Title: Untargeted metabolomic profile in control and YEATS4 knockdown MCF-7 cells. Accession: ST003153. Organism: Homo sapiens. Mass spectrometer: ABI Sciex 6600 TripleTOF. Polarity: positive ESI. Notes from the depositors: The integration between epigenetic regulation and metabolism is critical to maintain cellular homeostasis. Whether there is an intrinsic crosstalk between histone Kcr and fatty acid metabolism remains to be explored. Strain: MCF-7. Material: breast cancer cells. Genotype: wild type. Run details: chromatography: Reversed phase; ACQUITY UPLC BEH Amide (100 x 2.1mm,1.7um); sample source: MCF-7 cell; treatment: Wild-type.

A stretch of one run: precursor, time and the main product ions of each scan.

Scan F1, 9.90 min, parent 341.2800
46.067(1.000)
67.056(0.500)
91.057(0.500)
97.106(0.500)
125.088(0.262)
128.100(0.262)
130.068(0.262)
132.058(0.262)
133.038(0.262)
135.026(0.262)
136.977(0.262)
152.062(0.500)
165.072(0.500)
182.077(0.500)
183.103(0.500)
215.043(0.500)
217.096(0.500)
229.041(0.500)
261.141(0.500)
267.190(0.500)
317.874(0.500)
338.360(0.500)

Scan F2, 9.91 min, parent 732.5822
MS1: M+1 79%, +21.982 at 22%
67.972(0.368)
117.091(0.368)
179.778(0.193)
180.992(0.368)
182.236(0.193)
184.081(0.737)
184.908(0.193)
187.791(0.193)
221.147(0.193)
225.118(0.193)
226.999(0.193)
229.015(0.193)
230.888(0.193)
233.903(0.193)
235.804(0.193)
292.167(0.368)
368.890(0.368)
574.815(0.368)
594.157(0.368)
678.806(0.368)
696.833(0.562)
732.576(1.000)

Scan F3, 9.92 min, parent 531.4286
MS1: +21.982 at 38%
57.072(0.101)
69.071(0.064)
71.086(0.335)
73.029(0.096)
83.087(0.106)
85.104(0.234)
97.103(0.151)
99.119(0.106)
102.874(0.032)
105.005(1.000)
107.020(0.032)
111.120(0.115)
113.133(0.083)
123.013(0.248)
127.153(0.050)
169.202(0.050)
227.277(0.050)
273.208(0.050)
291.207(0.050)
345.219(0.243)
513.858(0.050)
522.386(0.050)

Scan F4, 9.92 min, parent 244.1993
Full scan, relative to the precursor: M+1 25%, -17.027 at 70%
43.055(0.500)
55.059(0.500)
69.073(0.500)
79.055(1.000)
83.089(0.500)
84.047(0.500)
95.086(0.500)
107.092(0.500)
109.071(0.500)
114.895(0.262)
118.089(0.262)
118.960(0.262)
121.106(0.500)
124.080(0.262)
124.893(0.262)
125.106(0.262)
127.088(0.262)
130.044(0.262)
130.915(0.262)
131.969(0.262)
132.990(0.262)
133.108(0.500)

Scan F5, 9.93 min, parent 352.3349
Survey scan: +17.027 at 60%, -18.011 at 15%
47.941(1.000)
67.055(1.000)
76.965(1.000)
83.090(1.000)
95.086(1.000)
123.120(1.000)
127.845(1.000)
133.019(0.524)
134.055(0.524)
135.053(0.524)
137.843(0.524)
138.124(0.524)
140.161(0.524)
141.135(1.000)
144.033(1.000)
146.020(0.524)
149.031(0.524)
166.054(0.524)
166.203(0.524)
169.121(0.524)
172.005(0.524)
316.713(1.000)

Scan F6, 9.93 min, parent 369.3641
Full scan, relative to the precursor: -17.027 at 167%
57.073(0.656)
81.074(1.000)
99.043(0.656)
101.062(0.656)
110.116(0.656)
133.071(0.344)
135.123(0.344)
137.952(0.344)
142.917(0.344)
143.890(0.656)
143.994(0.344)
145.026(0.344)
147.121(1.000)
149.124(0.344)
150.026(0.344)
169.023(0.656)
215.874(0.656)
217.206(0.656)
249.839(0.656)
273.733(0.656)
285.905(0.656)
327.091(1.000)

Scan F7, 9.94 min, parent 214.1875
46.001(0.500)
50.955(0.500)
53.076(0.500)
55.055(0.500)
57.068(0.500)
58.076(0.500)
65.043(0.500)
65.971(0.500)
67.054(1.000)
69.070(1.000)
70.064(0.500)
77.042(1.000)
81.071(1.000)
82.066(0.500)
83.063(0.500)
84.083(0.500)
85.067(1.000)
89.127(0.500)
90.030(0.500)
95.093(1.000)
109.105(0.500)
115.053(0.500)

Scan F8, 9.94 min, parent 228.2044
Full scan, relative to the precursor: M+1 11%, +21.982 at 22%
41.041(0.197)
43.058(0.099)
46.064(0.197)
53.036(0.099)
55.054(0.641)
57.072(0.296)
67.056(0.909)
69.069(0.394)
81.072(0.993)
83.090(0.296)
91.053(0.099)
93.074(0.197)
95.089(1.000)
95.926(0.099)
97.105(0.197)
105.075(0.197)
107.090(0.197)
109.102(0.803)
119.090(0.197)
121.103(0.197)
123.123(0.197)
186.774(0.197)

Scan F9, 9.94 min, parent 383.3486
42.908(0.333)
46.067(0.333)
50.984(0.333)
55.085(0.333)
95.052(0.333)
100.078(0.333)
118.016(0.333)
119.162(0.333)
121.109(0.333)
121.871(0.333)
124.897(0.333)
127.914(0.333)
129.843(0.333)
134.029(0.333)
137.104(0.333)
141.041(0.333)
145.096(0.333)
150.110(0.333)
154.013(0.333)
158.824(0.333)
160.203(0.333)
383.343(1.000)

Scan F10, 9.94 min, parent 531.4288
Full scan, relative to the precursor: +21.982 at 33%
55.023(0.077)
57.074(0.115)
71.088(0.077)
73.029(0.115)
85.102(0.077)
97.103(0.115)
99.116(0.115)
105.002(1.000)
107.090(0.077)
111.117(0.192)
113.136(0.077)
123.017(0.115)
125.132(0.077)
147.935(0.038)
169.198(0.038)
178.038(0.038)
186.824(0.038)
195.034(0.038)
197.888(0.038)
224.866(0.077)
291.210(0.115)
345.227(0.153)

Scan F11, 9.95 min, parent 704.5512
95.968(0.171)
112.059(0.171)
117.095(0.171)
133.001(0.171)
140.165(0.171)
140.909(0.171)
163.938(0.171)
184.083(0.659)
192.056(0.171)
193.242(0.171)
203.889(0.171)
221.151(0.171)
266.896(0.171)
268.738(0.171)
275.055(0.171)
320.828(0.171)
382.227(0.171)
392.987(0.171)
468.846(0.268)
546.837(0.342)
615.823(0.342)
704.556(1.000)

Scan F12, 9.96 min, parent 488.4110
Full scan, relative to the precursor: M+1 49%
57.071(1.000)
107.100(0.500)
120.094(0.500)
133.092(0.750)
187.108(0.500)
201.106(0.500)
208.982(0.500)
219.010(0.250)
220.111(0.250)
221.053(0.250)
222.864(0.250)
227.747(0.250)
229.845(0.500)
231.021(0.500)
239.103(0.500)
273.082(0.500)
304.917(0.500)
307.339(0.500)
327.271(1.000)
341.285(0.500)
376.170(0.500)
453.335(0.500)

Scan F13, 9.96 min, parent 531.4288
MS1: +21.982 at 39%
57.071(0.073)
69.073(0.044)
71.086(0.172)
72.044(0.029)
73.030(0.103)
83.086(0.029)
85.103(0.094)
95.089(0.029)
97.105(0.059)
99.123(0.029)
101.065(0.029)
105.003(1.000)
111.118(0.103)
113.136(0.059)
123.014(0.149)
127.156(0.029)
169.205(0.029)
172.892(0.029)
177.027(0.029)
273.196(0.044)
291.214(0.059)
345.229(0.191)

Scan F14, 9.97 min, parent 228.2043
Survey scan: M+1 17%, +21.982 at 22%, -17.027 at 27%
41.042(0.077)
55.055(0.259)
57.072(0.077)
67.054(0.591)
69.073(0.153)
79.057(0.077)
81.073(0.522)
83.085(0.153)
86.065(0.077)
93.077(0.077)
95.086(1.000)
97.109(0.077)
105.071(0.117)
107.067(0.040)
109.104(0.153)
111.924(0.040)
112.056(0.040)
113.855(0.077)
114.098(0.040)
116.100(0.040)
119.091(0.077)
133.108(0.077)

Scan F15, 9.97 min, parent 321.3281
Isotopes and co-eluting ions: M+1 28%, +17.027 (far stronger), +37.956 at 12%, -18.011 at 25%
67.058(0.656)
81.072(1.000)
95.086(0.656)
104.051(0.344)
105.057(0.344)
106.942(0.344)
107.090(0.344)
108.955(0.344)
109.104(0.656)
121.104(0.344)
122.073(0.344)
123.083(0.344)
124.119(0.344)
125.098(0.344)
127.100(0.344)
130.047(0.344)
134.871(0.344)
135.908(0.344)
137.010(0.344)
139.895(0.344)
149.027(1.000)
295.033(0.656)

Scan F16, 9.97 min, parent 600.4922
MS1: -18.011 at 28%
169.198(0.524)
175.886(0.524)
186.843(0.524)
188.908(0.524)
189.233(0.524)
213.137(0.524)
215.195(0.524)
219.742(0.524)
221.080(0.524)
222.086(0.524)
222.828(0.524)
222.987(0.524)
236.215(1.000)
313.288(1.000)
327.192(1.000)
330.322(1.000)
346.884(1.000)
398.474(1.000)
481.269(1.000)
511.862(1.000)
537.459(1.000)
558.968(1.000)

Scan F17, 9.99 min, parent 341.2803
46.065(1.000)
81.069(0.459)
83.087(0.292)
91.056(0.459)
93.914(0.292)
97.102(0.292)
104.970(0.292)
112.095(0.292)
121.929(0.292)
139.077(0.292)
139.945(0.292)
152.069(0.459)
165.074(0.292)
166.086(0.459)
175.022(0.292)
175.134(0.292)
229.055(0.459)
234.120(0.459)
247.065(0.584)
251.146(0.750)
279.154(0.584)
285.907(0.584)

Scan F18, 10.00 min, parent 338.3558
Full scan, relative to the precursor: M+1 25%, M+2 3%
43.055(0.204)
55.055(0.239)
57.071(0.540)
67.054(0.204)
69.070(0.842)
71.088(0.511)
81.073(0.567)
83.088(1.000)
85.103(0.298)
93.070(0.248)
95.086(0.442)
97.102(0.777)
100.078(0.394)
107.089(0.238)
109.102(0.331)
111.121(0.347)
114.095(0.293)
121.104(0.334)
128.110(0.220)
135.119(0.283)
149.137(0.251)
338.357(0.215)

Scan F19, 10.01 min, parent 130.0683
40.919(0.019)
41.041(0.487)
42.035(0.019)
43.020(0.030)
44.051(0.030)
46.030(0.019)
46.961(0.019)
53.015(0.019)
55.055(0.030)
56.050(0.180)
57.071(0.218)
58.068(0.019)
60.049(0.019)
67.055(0.030)
70.067(0.145)
74.097(0.030)
77.043(0.183)
84.047(0.481)
103.057(0.231)
105.049(0.030)
128.057(0.030)
130.069(1.000)

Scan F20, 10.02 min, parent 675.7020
117.094(0.159)
122.149(0.159)
138.129(0.159)
138.848(0.159)
150.955(0.159)
151.116(0.159)
156.028(0.159)
172.902(0.159)
206.117(0.159)
227.158(0.159)
231.839(0.159)
237.229(0.250)
303.863(0.159)
305.718(0.159)
307.987(0.159)
321.341(0.159)
338.365(1.000)
431.667(0.250)
568.216(0.250)
595.888(0.250)
639.887(0.318)
661.149(0.250)

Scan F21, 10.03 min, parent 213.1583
55.055(1.000)
70.069(0.656)
79.050(0.656)
94.067(1.000)
96.089(0.344)
98.086(0.344)
101.056(0.344)
101.906(0.344)
104.961(0.656)
105.074(0.344)
107.084(0.344)
110.013(0.344)
111.066(0.344)
112.043(0.344)
116.062(0.344)
118.934(0.344)
119.073(0.344)
121.024(0.344)
121.158(0.344)
123.087(0.344)
124.039(0.344)
129.069(0.656)

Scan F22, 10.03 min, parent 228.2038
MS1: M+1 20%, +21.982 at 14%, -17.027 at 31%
41.040(0.112)
43.055(0.073)
55.055(0.436)
57.071(0.112)
67.056(0.889)
69.070(0.199)
79.056(0.185)
81.073(0.655)
83.088(0.185)
91.058(0.112)
93.073(0.185)
94.875(0.073)
95.089(1.000)
97.070(0.112)
107.090(0.073)
108.093(0.073)
109.105(0.428)
119.087(0.073)
123.120(0.073)
133.105(0.073)
134.995(0.073)
142.059(0.073)

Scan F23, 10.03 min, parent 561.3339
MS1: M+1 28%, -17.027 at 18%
44.932(0.253)
87.913(0.253)
103.002(0.253)
127.024(0.253)
128.914(0.253)
309.219(0.133)
310.870(0.133)
311.222(0.133)
314.279(0.133)
315.196(0.253)
318.960(0.253)
319.784(0.133)
320.659(0.133)
324.020(0.133)
328.159(0.133)
328.875(0.133)
329.808(0.133)
414.202(0.253)
481.892(0.253)
489.300(0.385)
517.285(0.759)
534.338(1.000)

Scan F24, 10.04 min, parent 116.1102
41.041(0.028)
42.034(0.042)
43.017(0.056)
44.054(0.028)
56.048(0.042)
58.068(0.028)
70.066(1.000)
71.052(0.028)

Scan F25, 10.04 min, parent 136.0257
55.030(0.020)
65.042(0.095)
67.030(0.091)
77.040(0.074)
82.045(0.020)
91.056(0.058)
92.027(0.253)
93.057(0.027)
94.041(0.116)
108.008(0.020)
109.011(0.341)
118.069(0.034)
119.038(1.000)
136.025(0.708)

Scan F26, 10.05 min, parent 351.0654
68.915(0.667)
92.031(0.667)
114.090(0.333)
116.145(0.333)
119.038(1.000)
120.973(0.333)
129.901(0.333)
134.893(0.333)
136.023(0.667)
139.014(0.333)
145.106(0.333)
149.864(0.333)
150.898(0.333)
152.147(0.667)
157.101(0.333)
161.911(0.333)
167.099(0.333)
169.932(0.333)
173.136(0.667)
238.210(0.667)
309.150(0.667)
333.173(1.000)

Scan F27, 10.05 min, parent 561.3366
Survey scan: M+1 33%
96.908(0.173)
160.940(0.173)
215.109(0.173)
232.227(0.173)
278.115(0.173)
279.725(0.173)
308.876(0.259)
326.949(0.086)
327.719(0.086)
328.080(0.086)
329.408(0.086)
330.105(0.086)
331.395(0.086)
415.147(0.173)
425.090(0.173)
462.314(0.173)
489.291(0.543)
490.125(0.173)
517.292(0.766)
532.310(0.173)
534.316(1.000)
554.958(0.173)

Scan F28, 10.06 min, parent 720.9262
58.050(0.149)
59.051(0.223)
131.017(0.149)
288.874(0.149)
318.958(0.149)
356.294(0.149)
386.351(0.149)
395.666(0.149)
419.358(0.074)
447.008(0.149)
556.187(0.149)
562.822(0.149)
562.929(0.149)
588.164(0.149)
595.851(0.149)
613.844(1.000)
624.917(0.223)
631.878(0.149)
650.224(0.149)
668.117(0.149)
702.886(0.149)
706.292(0.149)

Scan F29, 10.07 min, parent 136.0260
55.030(0.022)
65.039(0.153)
67.031(0.092)
68.980(0.025)
77.040(0.084)
82.043(0.045)
91.057(0.106)
92.025(0.237)
94.042(0.114)
109.013(0.443)
119.038(1.000)
121.094(0.023)
136.026(0.683)

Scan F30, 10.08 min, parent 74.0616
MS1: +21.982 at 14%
40.310(0.051)
41.026(0.101)
42.033(0.453)
42.761(0.051)
43.019(1.000)
43.143(0.051)
44.050(0.152)
45.032(0.051)
46.066(0.728)
47.136(0.101)
48.534(0.051)
49.245(0.051)
56.048(0.203)
57.037(0.051)
58.031(0.562)
58.860(0.051)
59.036(0.101)
60.048(0.051)
60.158(0.051)
66.736(0.051)
72.049(0.051)
74.063(0.457)

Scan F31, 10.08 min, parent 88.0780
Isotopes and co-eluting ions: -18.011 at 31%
41.040(0.057)
42.035(0.148)
43.019(1.000)
44.050(0.100)
45.034(0.023)
46.065(0.219)
53.039(0.034)
56.051(0.057)
58.032(0.023)
60.048(0.034)
70.069(0.034)
88.077(0.046)

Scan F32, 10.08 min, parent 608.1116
58.031(0.127)
138.064(0.190)
144.068(0.127)
168.066(0.127)
176.838(0.063)
179.795(0.063)
184.136(0.063)
186.077(0.190)
186.812(0.063)
193.134(0.063)
204.096(1.000)
333.027(0.127)
356.899(0.127)
406.107(0.127)
419.015(0.127)
419.257(0.127)
439.356(0.127)
513.456(0.127)
535.915(0.127)
562.912(0.190)
563.909(0.253)
590.500(0.127)

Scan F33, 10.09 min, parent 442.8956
54.973(0.159)
87.983(0.159)
89.114(0.159)
89.982(0.159)
95.034(0.159)
105.950(0.159)
111.050(0.159)
111.979(0.159)
127.084(0.159)
129.172(0.159)
147.087(0.159)
155.091(0.159)
164.929(0.159)
188.781(0.159)
340.929(0.636)
342.927(0.318)
356.897(0.250)
363.884(0.318)
373.121(0.250)
429.861(0.682)
430.861(1.000)
433.500(0.250)

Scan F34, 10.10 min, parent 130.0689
41.040(0.118)
42.035(0.013)
43.055(0.037)
44.014(0.024)
46.031(0.013)
50.014(0.013)
51.026(0.013)
53.022(0.013)
53.998(0.013)
56.051(0.115)
57.069(0.048)
58.031(0.013)
58.977(0.013)
60.035(0.013)
70.063(0.037)
74.099(0.024)
77.040(0.146)
84.046(0.144)
103.055(0.321)
105.046(0.024)
128.051(0.048)
130.069(1.000)

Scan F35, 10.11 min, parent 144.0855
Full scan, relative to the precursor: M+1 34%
42.033(0.090)
43.018(0.090)
49.978(0.047)
55.057(0.047)
56.054(0.090)
57.035(0.137)
58.057(0.090)
60.050(0.047)
60.940(0.047)
62.005(0.047)
70.069(0.137)
77.038(0.090)
84.044(0.090)
91.056(0.137)
103.052(0.180)
113.036(0.090)
115.057(0.180)
117.069(0.090)
118.126(0.090)
128.056(0.090)
142.068(0.090)
144.085(1.000)

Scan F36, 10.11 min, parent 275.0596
51.077(0.500)
94.893(0.262)
96.949(0.262)
98.982(0.262)
101.009(0.262)
103.025(0.262)
106.048(0.262)
110.061(0.262)
110.888(0.262)
113.036(0.262)
114.105(0.262)
119.088(0.262)
123.017(0.262)
127.073(0.262)
130.096(0.262)
135.012(0.500)
137.036(0.262)
152.039(0.762)
155.029(0.500)
194.096(1.000)
195.096(0.500)
196.047(0.500)

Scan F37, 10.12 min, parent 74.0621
41.920(0.113)
42.035(1.000)
43.019(0.937)
43.420(0.132)
43.836(0.132)
44.051(0.660)
45.037(0.132)
46.067(0.396)
47.926(0.113)
50.044(0.113)
52.057(0.113)
53.016(0.113)
54.645(0.132)
56.054(0.396)
56.870(0.132)
57.045(0.132)
58.030(0.528)
58.745(0.113)
59.038(0.264)
59.409(0.113)
59.646(0.113)
74.064(0.132)

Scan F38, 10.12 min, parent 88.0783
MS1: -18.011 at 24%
41.039(0.077)
42.035(0.156)
43.018(1.000)
44.049(0.062)
45.035(0.046)
46.066(0.244)
56.052(0.077)
58.030(0.046)
60.048(0.046)
70.065(0.031)
88.078(0.046)

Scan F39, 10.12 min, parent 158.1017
41.041(0.282)
42.032(0.141)
43.021(0.141)
44.012(0.141)
46.030(0.423)
52.029(0.141)
56.051(0.141)
57.072(0.141)
59.902(0.141)
68.050(0.282)
69.071(0.141)
70.068(0.141)
77.038(0.141)
80.114(0.141)
81.061(0.141)
84.087(0.141)
93.047(0.282)
102.099(0.282)
115.060(0.282)
130.069(0.282)
143.076(0.705)
158.100(1.000)

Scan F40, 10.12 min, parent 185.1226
43.018(1.000)
55.056(1.000)
56.032(0.333)
59.050(0.333)
61.086(0.333)
67.055(0.667)
80.055(0.333)
81.073(1.000)
83.088(0.333)
84.082(0.333)
85.028(0.333)
87.103(0.667)
91.056(0.667)
93.076(0.667)
95.090(0.667)
96.045(0.333)
97.048(0.667)
98.075(0.333)
98.984(0.667)
107.089(0.667)
125.002(1.000)
142.081(0.667)

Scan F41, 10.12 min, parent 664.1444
136.067(0.292)
162.928(0.058)
163.967(0.058)
167.117(0.058)
172.953(0.058)
220.831(0.058)
232.090(0.233)
247.940(0.058)
277.269(0.058)
348.086(0.117)
428.050(1.000)
467.419(0.117)
495.289(0.175)
496.297(0.117)
524.076(0.746)
542.088(0.508)
551.351(0.175)
552.365(0.292)
567.937(0.117)
607.421(0.175)
608.412(0.829)
664.137(0.117)

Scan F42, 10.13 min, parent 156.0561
41.041(0.022)
42.033(0.022)
44.050(0.037)
54.037(0.022)
56.050(0.137)
58.067(0.030)
66.035(0.030)
68.052(0.044)
70.044(0.030)
78.037(0.037)
81.048(0.145)
82.053(0.228)
83.062(0.932)
93.046(0.441)
95.063(0.121)
110.073(1.000)
111.057(0.022)
141.076(0.030)

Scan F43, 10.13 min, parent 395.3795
45.034(0.500)
48.053(1.000)
82.053(1.000)
109.105(1.000)
125.138(1.000)
147.076(0.500)
148.089(0.500)
148.833(0.500)
150.033(1.000)
154.126(0.500)
162.090(1.000)
163.138(0.500)
165.878(0.500)
166.132(0.500)
168.014(0.500)
168.178(0.500)
169.052(0.500)
204.144(1.000)
256.005(1.000)
360.332(1.000)
377.373(1.000)
388.217(1.000)

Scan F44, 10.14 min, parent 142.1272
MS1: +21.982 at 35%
41.039(0.049)
42.036(0.093)
43.021(0.093)
44.050(1.000)
46.040(0.049)
49.076(0.049)
50.938(0.049)
53.039(0.049)
54.003(0.049)
55.055(0.142)
69.071(0.049)
70.070(0.093)
70.941(0.049)
72.086(0.049)
76.881(0.049)
78.905(0.049)
81.063(0.049)
82.071(0.093)
82.992(0.049)
84.866(0.049)
86.047(0.049)
86.981(0.049)

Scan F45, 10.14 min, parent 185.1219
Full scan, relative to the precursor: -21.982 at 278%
57.073(0.604)
70.065(0.396)
81.074(0.396)
83.087(0.396)
84.048(0.396)
87.103(0.604)
96.984(0.208)
97.109(0.208)
98.062(0.208)
98.986(1.000)
99.959(0.208)
104.098(0.208)
107.090(0.208)
107.851(0.208)
108.046(0.208)
109.071(0.208)
110.066(0.604)
111.062(0.208)
112.022(0.208)
115.039(0.208)
129.069(0.396)
156.090(0.604)

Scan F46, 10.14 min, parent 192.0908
42.034(0.262)
43.018(0.762)
44.014(0.262)
53.910(0.262)
57.034(0.500)
59.056(0.762)
65.041(0.500)
91.060(0.500)
99.856(0.262)
100.023(0.500)
101.060(0.500)
107.078(0.500)
108.908(0.500)
119.052(1.000)
122.053(0.500)
134.074(0.500)
146.033(0.500)
149.044(0.500)
162.047(0.500)
163.049(0.500)
175.126(0.500)
178.864(0.500)

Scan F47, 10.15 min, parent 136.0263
65.039(0.186)
67.030(0.114)
77.040(0.119)
91.056(0.101)
92.027(0.186)
93.063(0.033)
94.042(0.105)
109.014(0.546)
119.038(1.000)
121.094(0.023)
136.026(0.917)

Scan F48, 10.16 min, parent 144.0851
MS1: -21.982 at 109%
41.040(0.057)
42.034(0.057)
43.018(0.076)
55.057(0.038)
56.049(0.038)
57.035(0.057)
67.031(0.038)
70.068(0.057)
77.042(0.038)
79.055(0.038)
84.044(0.057)
91.057(0.076)
98.062(0.057)
103.058(0.076)
113.033(0.038)
115.056(0.100)
116.098(0.038)
117.071(0.038)
119.041(0.076)
128.051(0.095)
142.069(0.057)
144.087(1.000)

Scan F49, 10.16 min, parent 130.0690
41.039(0.193)
42.035(0.016)
43.019(0.024)
44.050(0.024)
46.069(0.016)
50.017(0.016)
51.024(0.024)
53.042(0.024)
56.051(0.052)
57.070(0.080)
58.953(0.016)
70.067(0.032)
71.019(0.016)
74.103(0.016)
75.029(0.016)
77.040(0.215)
84.047(0.118)
102.046(0.016)
103.057(0.382)
104.053(0.016)
128.054(0.024)
130.069(1.000)

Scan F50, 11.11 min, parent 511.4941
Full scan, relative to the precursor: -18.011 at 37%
53.985(0.389)
71.089(0.389)
72.018(0.389)
83.087(0.389)
88.111(0.389)
99.117(0.389)
101.062(0.611)
111.048(0.389)
129.060(1.000)
133.088(0.389)
136.065(0.389)
153.097(0.389)
155.103(0.389)
156.937(0.389)
159.886(0.389)
160.071(0.389)
187.791(0.389)
189.086(0.389)
190.862(0.389)
191.910(0.389)
404.882(0.778)
477.221(0.611)

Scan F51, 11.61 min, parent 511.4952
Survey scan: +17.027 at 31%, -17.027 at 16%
57.070(0.778)
71.089(0.778)
101.062(0.389)
111.047(0.778)
113.134(0.389)
118.848(0.389)
127.157(0.389)
129.057(1.000)
157.888(0.389)
159.020(0.389)
163.115(0.389)
174.894(0.389)
185.231(0.389)
188.015(0.389)
188.136(0.389)
194.934(0.389)
234.079(0.389)
234.270(0.389)
235.114(0.389)
236.249(0.389)
239.216(0.389)
260.043(0.389)
